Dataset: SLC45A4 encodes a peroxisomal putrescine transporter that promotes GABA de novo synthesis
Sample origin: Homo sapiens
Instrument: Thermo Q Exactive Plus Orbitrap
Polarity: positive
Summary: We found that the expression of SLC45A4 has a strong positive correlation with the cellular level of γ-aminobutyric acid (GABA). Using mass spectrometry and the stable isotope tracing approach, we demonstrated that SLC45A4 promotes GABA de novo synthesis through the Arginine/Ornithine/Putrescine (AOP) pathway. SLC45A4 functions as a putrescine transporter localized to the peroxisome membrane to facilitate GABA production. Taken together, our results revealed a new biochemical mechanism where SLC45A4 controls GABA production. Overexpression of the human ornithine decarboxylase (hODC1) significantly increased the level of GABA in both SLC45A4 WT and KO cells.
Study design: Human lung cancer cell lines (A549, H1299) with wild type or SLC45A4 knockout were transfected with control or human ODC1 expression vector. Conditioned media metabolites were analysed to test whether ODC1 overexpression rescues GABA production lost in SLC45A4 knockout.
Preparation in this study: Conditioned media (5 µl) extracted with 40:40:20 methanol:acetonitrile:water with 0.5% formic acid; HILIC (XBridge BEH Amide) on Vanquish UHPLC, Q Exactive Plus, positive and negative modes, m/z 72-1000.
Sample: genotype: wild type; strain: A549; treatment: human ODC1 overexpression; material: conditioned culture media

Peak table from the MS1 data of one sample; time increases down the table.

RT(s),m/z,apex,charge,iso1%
931,724.469,4.2e4,-,-
931,184.097,4.1e4,-,-
931,206.129,3.8e4,-,-
932,183.113,3.9e4,-,-
933,473.301,4.2e4,-,-
933,281.048,9.0e4,-,-
933,186.995,6.6e4,-,-
933,175.001,5.4e4,-,-
934,94.066,4.5e4,-,-
934,158.096,3.9e4,-,-
934,238.180,3.9e4,-,-
935,222.005,8.0e4,-,-
935,503.330,5.9e4,-,-
935,206.078,5.6e4,-,-
935,451.288,4.6e4,-,-
935,429.275,4.6e4,-,-
935,120.102,5.0e4,-,-
936,124.024,5.3e4,-,-
936,256.154,4.1e4,-,-
936,327.201,4.0e4,-,-
936,222.170,4.0e4,-,-
936,182.081,3.9e4,-,-
936,119.086,7.0e4,-,-
936,430.265,6.9e4,-,-
936,371.655,5.2e4,-,-
936,329.007,4.6e4,-,-
936,142.134,4.3e4,-,-
936,231.084,5.9e4,-,-
936,182.139,4.2e4,-,-
937,104.107,1.3e5,-,-
937,265.177,6.2e4,-,-
937,183.062,7.6e4,-,-
937,257.933,4.2e4,-,-
938,247.004,1.4e5,-,-
938,200.023,1.2e5,-,-
938,206.027,1.0e5,-,-
938,368.254,5.4e4,-,-
938,205.107,5.3e4,-,-
938,158.097,4.1e4,-,-
938,328.197,2.1e5,-,-
938,225.072,1.3e5,-,-
938,167.049,1.3e5,-,-
938,140.002,1.2e5,-,-
938,166.052,9.8e4,-,-
938,203.223,7.7e4,-,-
938,131.082,5.2e4,-,-
938,407.262,5.2e4,-,-
939,127.087,1.2e5,-,-
939,166.054,4.2e4,-,-
939,224.128,1.8e5,-,-
939,184.046,1.6e5,-,-
939,358.207,1.5e5,-,-
939,253.128,1.5e5,-,-
939,298.186,1.1e5,-,-
939,241.050,7.1e4,-,-
939,240.108,6.0e4,-,-
939,173.129,5.3e4,-,-
939,191.091,5.2e4,-,-
939,261.131,4.2e4,-,-
939,302.244,4.0e4,-,-
939,180.978,4.0e4,-,-
939,94.066,3.9e4,-,-
939,356.192,3.8e4,-,-
939,129.139,1.7e5,-,-
939,372.223,1.5e5,-,-
939,150.179,1.5e5,-,-
939,165.076,1.3e5,-,-
939,416.249,1.1e5,-,-
939,342.176,5.7e4,-,-
939,363.213,5.2e4,-,-
939,126.066,5.0e4,-,-
939,284.134,4.4e4,-,-
940,151.197,1.7e5,-,-
940,252.171,9.2e4,-,-
940,460.276,7.0e4,-,-
940,200.989,5.2e4,-,-
940,446.260,5.2e4,-,-
940,504.302,4.8e4,-,-
940,267.144,6.9e4,-,-
940,433.284,4.7e4,-,-
940,153.103,3.9e4,-,-
940,244.166,6.9e4,-,-
940,420.279,5.8e4,-,-
940,241.105,5.0e4,-,-
941,685.282,1.0e5,-,-
941,402.234,9.2e4,-,-
941,175.119,8.8e4,-,-
941,222.113,5.6e4,-,-
941,127.123,4.7e4,-,-
941,233.100,4.2e4,-,-
941,285.174,4.1e4,-,-
941,207.123,3.9e4,-,-
941,90.092,1.4e5,-,-
941,121.040,8.7e4,-,-
941,99.045,8.4e4,-,-
941,119.086,7.5e4,-,-
941,145.097,6.4e4,-,-
941,227.089,5.2e4,-,-
941,281.159,4.9e4,-,-
941,203.053,4.1e4,-,-
942,386.238,6.8e4,-,-
942,157.170,4.6e4,-,-
942,113.108,1.3e5,-,-
942,103.039,7.2e4,-,-
942,147.065,6.1e4,-,-
942,168.066,4.4e4,-,-
942,222.170,4.3e4,-,-
942,216.123,4.3e4,-,-
942,178.072,4.0e4,-,-
942,139.135,5.7e4,-,-
942,162.112,4.8e4,-,-
942,206.129,4.2e4,-,-
942,224.121,4.1e4,-,-
942,183.113,4.0e4,-,-
943,112.040,5.3e4,-,-
943,451.288,5.0e4,-,-
943,259.115,4.1e4,-,-
943,171.113,3.9e4,-,-
943,134.056,3.9e4,-,-
943,254.160,1.8e5,-,-
943,164.092,8.9e4,-,-
943,371.252,5.3e4,-,-
943,176.092,4.8e4,-,-
943,243.983,4.4e4,-,-
943,109.102,4.4e4,-,-
943,212.128,4.0e4,-,-
944,174.113,1.3e5,-,-
944,234.170,1.2e5,-,-
944,298.150,7.4e4,-,-
944,237.133,6.8e4,-,-
944,117.066,5.4e4,-,-
944,114.055,4.8e4,-,-
944,206.102,4.7e4,-,-
944,162.076,1.9e5,-,-
944,262.907,1.0e5,-,-
944,158.922,6.6e4,-,-
944,134.118,5.1e4,-,-
944,150.113,4.8e4,-,-
944,187.144,4.7e4,-,-
944,236.149,4.2e4,-,-
945,138.055,8.3e4,-,-
945,199.046,6.3e4,-,-
945,76.076,5.0e4,-,-
945,327.201,4.1e4,-,-
945,173.129,4.0e4,-,-
945,124.040,3.8e4,-,-
945,159.113,5.5e4,-,-
945,115.062,4.3e4,-,-
946,146.081,1.1e5,-,-
946,113.035,8.1e4,-,-
946,98.061,5.9e4,-,-
946,268.175,5.0e4,-,-
946,182.081,5.4e4,-,-
947,100.051,4.7e4,-,-
947,606.369,4.5e4,-,-
947,190.107,4.4e4,-,-
947,237.164,4.1e4,-,-
947,188.092,6.3e4,-,-
947,173.092,4.5e4,-,-
947,204.123,5.6e4,-,-
947,161.092,5.2e4,-,-
947,245.100,4.8e4,-,-
947,407.262,4.2e4,-,-
948,147.076,1.7e5,-,-
948,235.118,1.7e5,-,-
948,280.175,4.6e4,-,-
948,259.129,4.4e4,-,-
948,158.067,4.3e4,-,-
948,184.074,4.0e4,-,-
948,236.149,3.9e4,-,-
948,141.041,1.3e5,-,-
948,123.085,7.6e4,-,-
948,266.160,5.5e4,-,-
948,143.056,9.9e4,-,-
948,159.076,6.3e4,-,-
948,180.095,6.1e4,-,-
948,117.030,5.1e4,-,-
948,146.092,5.0e4,-,-
948,133.061,4.4e4,-,-
949,188.128,2.2e5,-,-
949,322.186,1.7e5,-,-
949,152.071,1.1e5,-,-
949,176.103,8.2e4,-,-
949,365.106,5.2e4,-,-
949,336.202,4.9e4,-,-
949,250.057,4.6e4,-,-
949,189.123,4.4e4,-,-
949,302.196,4.2e4,-,-
949,90.055,1.9e5,-,-
949,429.275,4.2e4,-,-
949,281.159,4.1e4,-,-
949,216.160,4.0e4,-,-
949,126.055,4.0e4,-,-
949,158.056,5.3e4,-,-
950,120.066,1.3e5,-,-
950,240.925,7.0e4,-,-
950,150.076,5.7e4,-,-
950,266.123,5.5e4,-,-
950,473.301,4.1e4,-,-
950,185.081,3.8e4,-,-
950,180.087,7.1e4,-,-
950,433.284,4.8e4,-,-
950,202.107,4.7e4,-,-
950,153.103,4.0e4,-,-
950,199.108,4.0e4,-,-
951,222.062,9.5e4,-,-
951,167.118,4.2e4,-,-
951,160.097,6.9e4,-,-
951,208.118,6.7e4,-,-
951,187.144,4.4e4,-,-
952,163.097,4.1e4,-,-
952,173.081,3.9e4,-,-
952,154.086,5.1e4,-,-
953,305.159,1.4e5,-,-
953,130.050,9.8e4,-,-
953,300.892,9.2e4,-,-
953,195.114,7.0e4,-,-
953,110.072,5.6e4,-,-
953,143.082,4.4e4,-,-
954,228.150,3.9e4,-,-
954,141.113,1.0e5,-,-
954,223.046,5.3e4,-,-
955,219.123,9.0e4,-,-
955,429.275,4.0e4,-,-
956,106.050,8.2e4,-,-
956,132.066,6.0e4,-,-
956,414.270,4.2e4,-,-
956,259.129,4.0e4,-,-
956,203.053,3.9e4,-,-
956,446.260,3.9e4,-,-
956,224.186,4.4e4,-,-
957,281.159,4.5e4,-,-
958,218.139,4.3e4,-,-
958,207.159,3.8e4,-,-
958,96.045,1.2e5,-,-
958,209.129,8.6e4,-,-
958,84.045,5.5e4,-,-
958,170.137,4.7e4,-,-
958,173.080,4.5e4,-,-
958,197.128,4.4e4,-,-
958,171.113,4.1e4,-,-
959,123.117,4.8e4,-,-
959,128.071,9.5e4,-,-
960,210.097,1.1e5,-,-
960,216.123,4.4e4,-,-
960,173.079,4.1e4,-,-
961,175.108,6.9e4,-,-
961,224.121,3.9e4,-,-
962,119.086,9.4e4,-,-
962,181.134,3.9e4,-,-
962,228.123,8.9e4,-,-
962,213.160,4.3e4,-,-
962,211.133,4.1e4,-,-
962,288.253,4.0e4,-,-
963,169.122,3.9e4,-,-
963,131.045,1.2e5,-,-
963,171.102,6.9e4,-,-
963,262.165,5.5e4,-,-
963,150.113,4.6e4,-,-
963,206.129,4.4e4,-,-
963,194.147,4.0e4,-,-
963,150.091,4.0e4,-,-
963,429.275,4.3e4,-,-
963,183.113,4.0e4,-,-
963,207.123,3.8e4,-,-
964,240.108,4.2e4,-,-
964,100.087,3.8e4,-,-
964,228.150,4.8e4,-,-
965,276.196,4.0e4,-,-
965,214.983,3.9e4,-,-
965,212.128,4.2e4,-,-
966,328.212,8.2e4,-,-
966,227.128,8.0e4,-,-
966,371.252,5.3e4,-,-
966,606.369,4.2e4,-,-
966,326.196,4.1e4,-,-
966,252.189,4.1e4,-,-
966,98.072,3.9e4,-,-
966,240.990,5.5e4,-,-
966,182.139,4.6e4,-,-
966,428.037,4.5e4,-,-
966,451.288,4.3e4,-,-
966,153.103,4.1e4,-,-
967,247.034,3.8e4,-,-
968,327.201,4.3e4,-,-
968,151.087,4.0e4,-,-
969,183.113,3.9e4,-,-
969,186.149,3.8e4,-,-
969,124.040,4.4e4,-,-
969,120.102,3.9e4,-,-
971,214.983,4.2e4,-,-
971,344.207,6.6e4,-,-
971,203.053,4.1e4,-,-
972,101.035,7.5e4,-,-
972,142.086,5.9e4,-,-
972,184.097,4.8e4,-,-
972,185.081,3.9e4,-,-
972,166.086,1.2e5,-,-
972,167.107,7.1e4,-,-
972,148.060,6.8e4,-,-
972,201.123,4.6e4,-,-
972,302.196,4.2e4,-,-
972,222.170,4.1e4,-,-
972,207.123,4.1e4,-,-
973,256.263,3.8e4,-,-
973,192.123,7.9e4,-,-
974,184.118,8.8e4,-,-
974,85.040,8.2e4,-,-
974,126.066,4.0e4,-,-
974,139.112,4.2e4,-,-
974,311.205,1.3e5,-,-
974,267.180,1.1e5,-,-
974,115.076,8.6e4,-,-
974,564.359,4.9e4,-,-
974,100.051,3.9e4,-,-
975,168.102,8.3e4,-,-
975,121.065,7.7e4,-,-
975,141.102,4.9e4,-,-
975,216.159,4.3e4,-,-
975,183.113,3.8e4,-,-
976,126.055,4.2e4,-,-
977,196.097,7.9e4,-,-
977,173.079,4.6e4,-,-
977,222.170,4.4e4,-,-
977,181.170,4.1e4,-,-
977,125.096,4.1e4,-,-
977,451.288,3.9e4,-,-
977,302.196,3.9e4,-,-
977,143.118,4.3e4,-,-
977,153.102,4.1e4,-,-
977,119.082,3.8e4,-,-
978,151.087,4.8e4,-,-
978,197.128,4.3e4,-,-
978,168.066,3.9e4,-,-
978,392.287,3.9e4,-,-
979,399.249,5.8e4,-,-
979,198.185,4.0e4,-,-
979,203.053,4.1e4,-,-
979,180.159,3.9e4,-,-
980,183.113,4.1e4,-,-
980,145.061,6.8e4,-,-
980,128.107,5.1e4,-,-
980,126.055,4.0e4,-,-
981,429.275,4.4e4,-,-
981,281.159,4.0e4,-,-
981,169.086,7.1e4,-,-
981,224.121,3.8e4,-,-
982,179.128,5.3e4,-,-
982,144.066,4.9e4,-,-
982,167.118,4.8e4,-,-
982,142.939,4.4e4,-,-
982,124.097,1.2e5,-,-
982,213.148,4.4e4,-,-
982,376.211,3.8e4,-,-
983,365.136,4.1e4,-,-
983,224.186,4.0e4,-,-
983,171.113,4.0e4,-,-
983,407.262,3.9e4,-,-
983,139.075,4.6e4,-,-
983,606.370,4.5e4,-,-
983,246.170,4.3e4,-,-
984,181.122,4.2e4,-,-
984,237.164,4.2e4,-,-
984,201.073,3.9e4,-,-
984,205.107,3.9e4,-,-
985,212.128,4.6e4,-,-
985,250.057,4.4e4,-,-
985,168.066,4.4e4,-,-
985,288.253,4.0e4,-,-
985,177.112,7.5e4,-,-
986,123.117,4.8e4,-,-
987,183.102,1.4e5,-,-
987,135.102,5.4e4,-,-
987,222.149,3.9e4,-,-
988,186.113,8.8e4,-,-
988,256.263,4.5e4,-,-
988,185.117,6.6e4,-,-
988,114.067,5.8e4,-,-
988,182.139,4.3e4,-,-
988,365.136,4.1e4,-,-
988,206.129,4.0e4,-,-
988,206.102,3.9e4,-,-
988,240.108,4.2e4,-,-
988,186.149,3.9e4,-,-
988,166.052,3.9e4,-,-
989,176.092,4.4e4,-,-
989,216.160,4.4e4,-,-
989,246.170,4.2e4,-,-
989,428.037,4.1e4,-,-
989,255.207,4.1e4,-,-
990,432.280,2.0e5,-,-
990,241.105,4.8e4,-,-
990,205.107,3.9e4,-,-
990,271.079,1.6e5,-,-
990,150.091,4.3e4,-,-
990,211.096,7.8e4,-,-
990,203.053,4.2e4,-,-
991,163.112,1.2e5,-,-
991,180.159,4.2e4,-,-
991,173.081,3.9e4,-,-
